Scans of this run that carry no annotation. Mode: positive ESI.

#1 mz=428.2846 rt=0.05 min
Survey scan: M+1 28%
92.902: 1; 118.133: 1; 215.756: 3; 342.946: 1; 357.975: 1; 372.221: 1; 428.284: 100

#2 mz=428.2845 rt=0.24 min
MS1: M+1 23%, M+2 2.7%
93.921: 1; 129.942: 1; 212.263: 1; 347.693: 1; 372.223: 2; 428.285: 100

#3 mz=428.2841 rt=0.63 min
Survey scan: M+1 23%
57.971: 1; 58.941: 1; 286.292: 1; 372.221: 2; 428.284: 100

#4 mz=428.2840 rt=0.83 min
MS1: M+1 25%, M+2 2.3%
105.096: 1; 105.127: 1; 108.982: 1; 218.277: 1; 372.220: 1; 391.336: 1; 428.284: 100

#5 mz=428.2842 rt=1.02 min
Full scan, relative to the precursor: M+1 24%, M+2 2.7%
76.900: 1; 111.978: 1; 140.138: 1; 218.272: 1; 229.183: 1; 259.318: 1; 372.223: 2; 411.371: 1; 428.284: 100

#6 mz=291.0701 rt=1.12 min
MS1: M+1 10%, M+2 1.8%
159.028: 100; 291.070: 7

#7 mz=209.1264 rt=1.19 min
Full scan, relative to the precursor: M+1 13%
81.070: 1; 95.086: 1; 111.044: 1; 127.123: 1; 145.101: 1; 149.023: 1; 163.112: 1; 181.098: 1; 191.107: 1; 209.127: 100

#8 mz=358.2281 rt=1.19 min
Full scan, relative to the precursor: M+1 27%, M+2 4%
216.258: 1; 343.206: 1; 358.228: 100

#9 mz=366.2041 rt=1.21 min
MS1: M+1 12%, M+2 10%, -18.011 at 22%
60.081: 29; 126.053: 36; 180.101: 32; 185.960: 46; 201.933: 37; 203.932: 51; 224.125: 44; 254.132: 31; 348.216: 100

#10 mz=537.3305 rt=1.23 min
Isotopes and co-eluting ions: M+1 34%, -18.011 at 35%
66.034: 1; 210.091: 1; 216.166: 5; 226.083: 5; 320.258: 1; 334.237: 1; 336.250: 2; 350.206: 5; 363.720: 1; 390.359: 1; 390.962: 1; 435.035: 1; 537.330: 100

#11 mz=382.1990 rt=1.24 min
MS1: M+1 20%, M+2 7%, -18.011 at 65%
90.926: 2; 185.097: 2; 194.114: 3; 196.093: 3; 201.933: 4; 280.025: 2; 296.123: 8; 310.161: 3; 346.194: 2; 364.206: 7; 382.201: 100

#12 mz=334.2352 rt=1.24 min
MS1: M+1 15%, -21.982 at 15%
316.225: 1; 334.235: 100

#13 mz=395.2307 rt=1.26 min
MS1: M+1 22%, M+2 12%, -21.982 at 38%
166.196: 2; 215.139: 2; 215.164: 11; 350.227: 2; 360.440: 2; 377.240: 3; 395.231: 100

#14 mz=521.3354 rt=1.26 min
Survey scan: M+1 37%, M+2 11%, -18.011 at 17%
194.116: 10; 210.110: 61; 210.131: 5; 215.148: 31; 226.085: 15; 226.107: 6; 252.122: 6; 292.226: 7; 316.224: 5; 318.242: 6; 334.237: 100; 334.280: 6; 335.239: 8; 471.996: 5

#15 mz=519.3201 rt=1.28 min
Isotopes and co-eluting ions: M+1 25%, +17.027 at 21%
168.042: 1; 169.860: 1; 210.111: 3; 224.126: 5; 226.084: 4; 300.972: 1; 316.226: 1; 318.240: 8; 329.220: 1; 332.217: 7; 392.068: 1; 519.326: 100

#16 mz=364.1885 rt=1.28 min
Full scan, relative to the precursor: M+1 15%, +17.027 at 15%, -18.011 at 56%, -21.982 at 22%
196.095: 14; 201.934: 100; 210.111: 93; 216.928: 25; 217.046: 22; 217.070: 34; 222.110: 15; 236.127: 16; 248.126: 65; 262.142: 18; 320.221: 19; 347.229: 14

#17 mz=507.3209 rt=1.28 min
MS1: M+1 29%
123.106: 1; 164.108: 1; 194.115: 3; 196.095: 7; 210.110: 9; 212.068: 7; 215.219: 10; 228.185: 2; 292.223: 2; 318.241: 3; 320.256: 7; 334.239: 14; 361.758: 2; 507.325: 100

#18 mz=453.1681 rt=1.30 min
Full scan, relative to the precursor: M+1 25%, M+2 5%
57.070: 2; 85.092: 1; 89.060: 2; 95.085: 2; 100.112: 2; 135.118: 2; 156.101: 2; 157.133: 2; 210.184: 2; 220.955: 1; 227.139: 2; 277.216: 2; 294.244: 2; 453.165: 100

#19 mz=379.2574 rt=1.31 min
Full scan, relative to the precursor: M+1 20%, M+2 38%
154.122: 1; 216.175: 1; 216.201: 1; 334.235: 7; 361.246: 2; 379.257: 100

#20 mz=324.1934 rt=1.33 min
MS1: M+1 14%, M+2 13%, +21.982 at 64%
76.983: 19; 95.086: 34; 154.122: 67; 180.100: 31; 194.115: 35; 224.125: 35; 238.179: 30; 306.200: 100; 307.191: 44

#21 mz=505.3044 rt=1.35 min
210.089: 2; 210.110: 67; 212.069: 2; 215.140: 11; 215.165: 4; 240.233: 2; 290.208: 3; 318.240: 100; 332.219: 4; 334.235: 3; 487.345: 3

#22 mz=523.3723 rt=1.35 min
180.101: 1; 194.116: 1; 208.132: 1; 210.090: 2; 210.110: 11; 215.845: 2; 215.871: 4; 226.106: 6; 294.242: 1; 318.242: 1; 320.257: 5; 335.239: 1; 336.251: 16; 523.375: 100

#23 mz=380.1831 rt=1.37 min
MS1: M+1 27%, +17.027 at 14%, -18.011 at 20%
327.122: 20; 334.236: 54; 335.239: 100

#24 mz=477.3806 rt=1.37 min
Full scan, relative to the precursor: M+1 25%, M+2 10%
60.081: 2; 102.128: 100; 182.078: 4; 210.110: 4; 290.209: 10; 318.241: 11; 363.261: 3

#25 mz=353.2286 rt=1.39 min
95.085: 23; 194.116: 31; 195.119: 32; 224.126: 31; 225.129: 38; 225.164: 16; 235.148: 17; 253.159: 31; 271.170: 33; 317.226: 29; 335.238: 100

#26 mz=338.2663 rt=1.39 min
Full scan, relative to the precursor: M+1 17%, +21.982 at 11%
95.086: 1; 191.041: 1; 217.848: 1; 292.226: 1; 320.254: 1; 338.266: 100

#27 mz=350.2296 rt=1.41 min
68.964: 1; 149.112: 1; 194.116: 2; 208.096: 1; 208.133: 1; 220.136: 1; 222.111: 2; 224.126: 1; 236.127: 1; 250.139: 1; 302.205: 1; 332.220: 2; 350.231: 100

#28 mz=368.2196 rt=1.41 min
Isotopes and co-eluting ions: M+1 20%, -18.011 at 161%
85.029: 93; 167.137: 27; 189.163: 31; 194.115: 49; 210.110: 30; 278.271: 26; 332.220: 55; 350.229: 100

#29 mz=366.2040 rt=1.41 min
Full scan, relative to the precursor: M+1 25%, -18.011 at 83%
162.185: 13; 186.045: 12; 194.115: 24; 208.006: 12; 208.092: 12; 210.110: 51; 222.110: 13; 224.126: 23; 236.126: 12; 280.152: 100; 302.159: 13; 304.157: 15; 348.213: 58; 353.390: 13

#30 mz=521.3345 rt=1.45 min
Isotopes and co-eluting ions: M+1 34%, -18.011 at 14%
196.095: 9; 210.110: 53; 224.089: 23; 224.126: 48; 226.083: 32; 226.106: 13; 318.241: 13; 320.257: 70; 334.238: 100; 350.230: 10; 445.395: 10

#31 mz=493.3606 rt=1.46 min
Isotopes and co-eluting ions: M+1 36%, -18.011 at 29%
196.094: 17; 198.149: 1; 221.903: 1; 224.124: 1; 281.231: 1; 292.226: 1; 306.245: 1; 320.256: 19; 334.233: 1; 334.809: 1; 393.861: 1; 424.804: 1; 493.362: 100

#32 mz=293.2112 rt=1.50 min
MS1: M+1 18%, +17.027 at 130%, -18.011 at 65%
57.071: 4; 67.054: 3; 81.070: 3; 95.050: 3; 95.086: 4; 109.101: 3; 137.096: 6; 149.096: 3; 151.112: 4; 163.112: 4; 247.206: 7; 275.201: 9; 276.204: 4; 293.208: 100

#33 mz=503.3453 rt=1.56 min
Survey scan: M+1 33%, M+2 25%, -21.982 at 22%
88.076: 1; 88.112: 6; 89.060: 1; 89.116: 1; 194.115: 1; 200.083: 1; 210.110: 16; 216.919: 3; 224.088: 3; 234.146: 1; 252.119: 2; 316.224: 27; 318.237: 1; 503.342: 100

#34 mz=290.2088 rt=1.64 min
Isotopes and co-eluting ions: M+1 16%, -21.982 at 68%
290.209: 100

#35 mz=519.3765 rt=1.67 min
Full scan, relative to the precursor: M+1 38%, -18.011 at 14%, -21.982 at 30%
53.056: 1; 159.800: 2; 182.855: 1; 194.115: 4; 201.848: 1; 208.975: 1; 216.755: 6; 222.110: 7; 224.126: 16; 240.120: 20; 318.240: 37; 320.255: 7; 519.380: 100

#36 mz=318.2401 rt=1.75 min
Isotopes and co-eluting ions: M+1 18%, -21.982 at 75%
318.240: 100

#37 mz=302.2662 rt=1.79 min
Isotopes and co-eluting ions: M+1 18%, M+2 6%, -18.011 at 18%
215.501: 2; 284.257: 5; 302.267: 100

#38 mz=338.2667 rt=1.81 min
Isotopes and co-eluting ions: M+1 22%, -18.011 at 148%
216.673: 1; 338.267: 100

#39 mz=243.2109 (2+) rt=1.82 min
121.102: 3; 131.086: 7; 133.102: 3; 142.159: 4; 143.163: 4; 145.101: 8; 147.117: 4; 159.117: 8; 161.133: 6; 173.133: 10; 187.148: 5; 187.225: 4; 201.164: 3; 243.211: 100

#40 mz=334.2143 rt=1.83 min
217.295: 100

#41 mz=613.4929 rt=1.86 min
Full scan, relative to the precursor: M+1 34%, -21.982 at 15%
110.893: 6; 119.087: 7; 318.242: 100; 348.965: 8; 499.077: 7; 500.141: 7; 509.963: 7

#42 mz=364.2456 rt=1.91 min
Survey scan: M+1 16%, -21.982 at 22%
65.979: 1; 222.145: 1; 236.161: 1; 302.198: 1; 305.247: 2; 318.207: 1; 320.254: 2; 336.220: 3; 364.243: 100

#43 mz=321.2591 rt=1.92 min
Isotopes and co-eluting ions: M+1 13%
218.189: 1; 280.264: 1; 321.259: 100

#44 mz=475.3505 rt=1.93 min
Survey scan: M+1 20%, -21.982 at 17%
177.099: 2; 196.094: 100; 210.110: 16; 217.232: 4; 224.126: 22; 302.246: 5; 318.238: 3; 475.350: 61

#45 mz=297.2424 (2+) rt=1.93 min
57.071: 68; 67.055: 19; 81.071: 35; 95.086: 30; 96.089: 17; 109.101: 26; 110.105: 19; 123.117: 16; 127.112: 53; 128.115: 35; 142.131: 16; 169.122: 18; 262.224: 23; 280.235: 100

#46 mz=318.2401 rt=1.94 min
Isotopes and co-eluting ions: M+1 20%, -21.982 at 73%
216.903: 1; 318.240: 100

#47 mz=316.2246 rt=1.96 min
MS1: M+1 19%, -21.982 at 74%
217.855: 1; 316.224: 100

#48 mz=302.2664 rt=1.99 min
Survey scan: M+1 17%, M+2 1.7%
302.267: 100

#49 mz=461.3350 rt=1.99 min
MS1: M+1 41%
60.929: 2; 182.079: 100; 182.153: 3; 196.094: 12; 210.110: 69; 214.934: 14; 274.214: 4; 302.184: 5; 461.328: 42

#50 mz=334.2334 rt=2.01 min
60.947: 5; 164.203: 3; 214.871: 23; 334.237: 100

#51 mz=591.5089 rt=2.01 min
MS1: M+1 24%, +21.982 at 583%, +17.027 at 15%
65.917: 28; 114.985: 22; 187.188: 27; 215.766: 100; 254.795: 24; 279.232: 45; 292.134: 24

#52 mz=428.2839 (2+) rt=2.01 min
60.795: 1; 76.089: 1; 82.264: 1; 87.164: 1; 136.199: 1; 147.374: 1; 175.281: 1; 215.729: 1; 215.755: 3; 260.202: 1; 372.221: 1; 428.285: 100

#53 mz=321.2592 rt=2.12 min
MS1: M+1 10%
215.413: 3; 280.264: 2; 321.259: 100

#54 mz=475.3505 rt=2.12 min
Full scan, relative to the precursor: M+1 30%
196.094: 100; 210.110: 5; 224.126: 5; 475.350: 19

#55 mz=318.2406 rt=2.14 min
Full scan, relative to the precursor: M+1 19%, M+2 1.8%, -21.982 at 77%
216.921: 1; 318.241: 100

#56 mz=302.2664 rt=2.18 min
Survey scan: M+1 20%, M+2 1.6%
215.056: 2; 302.267: 100

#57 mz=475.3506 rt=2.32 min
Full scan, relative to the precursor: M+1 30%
196.094: 100; 475.350: 15

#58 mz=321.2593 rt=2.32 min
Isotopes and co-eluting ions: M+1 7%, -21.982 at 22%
218.168: 1; 218.190: 1; 280.263: 1; 321.259: 100

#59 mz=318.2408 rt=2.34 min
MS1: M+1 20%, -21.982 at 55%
217.507: 1; 318.240: 100

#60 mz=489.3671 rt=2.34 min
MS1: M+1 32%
210.110: 100; 214.872: 2; 214.898: 3; 489.367: 20

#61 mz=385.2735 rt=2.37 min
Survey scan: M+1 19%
57.034: 26; 67.055: 100; 79.055: 99; 81.070: 68; 91.055: 95; 93.070: 95; 95.086: 62; 105.070: 57; 107.086: 39; 117.070: 31; 119.086: 51; 121.102: 27; 131.086: 33; 133.101: 31

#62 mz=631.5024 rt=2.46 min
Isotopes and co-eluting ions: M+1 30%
60.981: 2; 97.981: 1; 113.088: 1; 184.074: 1; 214.771: 7; 250.142: 1; 269.247: 1; 318.242: 3; 320.256: 1; 334.237: 3; 336.254: 2; 350.231: 5; 574.989: 1; 631.503: 100

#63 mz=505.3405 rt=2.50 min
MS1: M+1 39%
67.054: 3; 138.114: 3; 210.110: 53; 224.125: 15; 225.128: 14; 226.084: 65; 226.129: 5; 240.232: 9; 261.023: 4; 318.240: 8; 441.096: 4; 457.313: 4; 505.334: 100

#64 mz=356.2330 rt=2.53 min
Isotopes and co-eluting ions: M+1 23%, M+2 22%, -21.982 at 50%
320.257: 100; 356.232: 4

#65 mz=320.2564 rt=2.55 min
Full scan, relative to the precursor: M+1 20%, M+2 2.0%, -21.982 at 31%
216.879: 1; 320.257: 100

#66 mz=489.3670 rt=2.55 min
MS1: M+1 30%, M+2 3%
210.110: 100; 216.930: 2; 489.367: 16

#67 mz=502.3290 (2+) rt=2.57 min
67.055: 4; 81.070: 6; 86.097: 50; 89.060: 10; 95.086: 6; 121.065: 4; 125.000: 10; 133.086: 7; 163.015: 17; 165.091: 5; 181.025: 4; 361.273: 15; 443.256: 15; 502.329: 100

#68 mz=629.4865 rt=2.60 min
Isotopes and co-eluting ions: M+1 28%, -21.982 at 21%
60.983: 2; 89.060: 2; 195.862: 1; 214.761: 5; 214.788: 5; 318.241: 2; 332.221: 2; 334.237: 3; 348.214: 5; 350.231: 2; 458.363: 2; 529.396: 2; 629.487: 100

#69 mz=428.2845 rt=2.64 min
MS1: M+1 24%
140.122: 1; 215.750: 4; 221.120: 1; 325.327: 1; 343.836: 1; 372.222: 1; 428.284: 100

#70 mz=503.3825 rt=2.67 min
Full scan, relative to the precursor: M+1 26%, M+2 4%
86.097: 5; 89.060: 3; 224.126: 100; 503.384: 12

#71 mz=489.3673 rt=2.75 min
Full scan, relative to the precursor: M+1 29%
210.110: 100; 489.369: 20

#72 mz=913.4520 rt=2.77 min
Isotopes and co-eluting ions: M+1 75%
69.918: 1; 104.107: 1; 193.775: 1; 198.205: 1; 215.256: 4; 302.206: 2; 913.452: 100

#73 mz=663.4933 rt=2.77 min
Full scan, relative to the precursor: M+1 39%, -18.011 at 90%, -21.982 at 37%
60.977: 9; 194.116: 7; 210.110: 10; 224.124: 5; 236.126: 7; 238.142: 5; 320.256: 15; 366.225: 23; 439.201: 6; 441.007: 4; 495.267: 15; 551.328: 6; 578.689: 4; 663.487: 100

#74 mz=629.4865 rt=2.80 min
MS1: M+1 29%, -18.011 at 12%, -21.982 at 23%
60.983: 2; 197.134: 2; 214.762: 12; 214.787: 4; 334.238: 3; 348.217: 4; 470.077: 2; 502.455: 1; 574.082: 2; 629.487: 100

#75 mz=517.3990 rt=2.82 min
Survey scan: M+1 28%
210.110: 3; 215.170: 12; 238.141: 100; 302.246: 4; 316.037: 2; 370.369: 2; 517.401: 28

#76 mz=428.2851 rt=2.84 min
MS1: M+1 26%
239.198: 1; 283.740: 1; 299.051: 1; 325.326: 1; 372.223: 2; 428.285: 100

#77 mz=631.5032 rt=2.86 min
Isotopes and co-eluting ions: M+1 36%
216.000: 4; 250.143: 2; 318.238: 4; 334.236: 3; 336.253: 2; 350.230: 7; 352.242: 1; 454.496: 1; 590.287: 1; 613.612: 1; 631.502: 100

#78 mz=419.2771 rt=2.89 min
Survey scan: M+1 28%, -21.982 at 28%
57.071: 1; 75.892: 1; 140.109: 1; 157.134: 3; 179.792: 1; 184.817: 1; 215.834: 6; 293.134: 2; 299.710: 1; 302.204: 2; 306.111: 1; 402.345: 1; 419.277: 100

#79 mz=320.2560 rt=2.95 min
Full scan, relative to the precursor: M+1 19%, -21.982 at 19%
216.916: 3; 216.942: 1; 274.850: 1; 309.271: 1; 310.000: 1; 320.256: 100

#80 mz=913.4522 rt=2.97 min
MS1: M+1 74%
167.085: 1; 913.451: 100

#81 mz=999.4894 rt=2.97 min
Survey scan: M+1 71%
89.098: 2; 215.175: 10; 215.200: 3; 953.475: 4; 999.489: 100

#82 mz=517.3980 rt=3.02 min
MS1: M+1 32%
210.110: 9; 215.221: 3; 215.246: 6; 238.141: 100; 302.245: 3; 517.402: 24

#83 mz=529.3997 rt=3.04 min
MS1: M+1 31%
86.097: 5; 184.073: 100; 216.249: 3; 250.141: 2; 529.400: 2

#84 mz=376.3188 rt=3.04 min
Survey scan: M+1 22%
216.218: 6; 216.243: 3; 347.174: 2; 376.318: 100

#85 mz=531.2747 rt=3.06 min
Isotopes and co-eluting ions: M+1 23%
86.097: 2; 119.086: 100; 133.065: 10; 184.073: 26; 185.077: 8; 186.078: 4; 252.157: 7; 422.803: 3; 485.813: 2

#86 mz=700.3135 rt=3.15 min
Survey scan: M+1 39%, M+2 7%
659.287: 100; 700.309: 2

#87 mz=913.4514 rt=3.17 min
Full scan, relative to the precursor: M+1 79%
95.072: 1; 215.182: 4; 913.452: 100

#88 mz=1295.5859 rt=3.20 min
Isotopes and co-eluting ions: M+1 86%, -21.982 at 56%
104.107: 2; 659.287: 100

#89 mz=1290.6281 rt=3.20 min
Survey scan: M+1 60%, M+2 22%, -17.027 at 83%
104.107: 8; 302.209: 2; 337.024: 6; 393.086: 10; 469.118: 6; 525.180: 32; 581.243: 100; 637.305: 84

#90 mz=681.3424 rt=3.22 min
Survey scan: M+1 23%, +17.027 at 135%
60.985: 100; 89.060: 64; 96.919: 45; 102.860: 49; 104.107: 62; 408.960: 47; 543.431: 45; 570.583: 48; 673.812: 51

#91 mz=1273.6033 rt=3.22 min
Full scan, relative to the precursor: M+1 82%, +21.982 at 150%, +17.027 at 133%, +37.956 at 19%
104.107: 4; 239.047: 2; 337.023: 15; 393.086: 15; 469.118: 9; 525.180: 38; 581.243: 100; 637.305: 42

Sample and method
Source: Mus musculus
MS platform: Thermo Q Exactive HF-X Orbitrap
Method: reversed phase C18 lipidomics, positive/negative switching
Extract: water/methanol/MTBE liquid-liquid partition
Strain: C57BL/6J
Genotype: wild type
Material: liver
Run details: experimental factor(s): p53 +/+
Title: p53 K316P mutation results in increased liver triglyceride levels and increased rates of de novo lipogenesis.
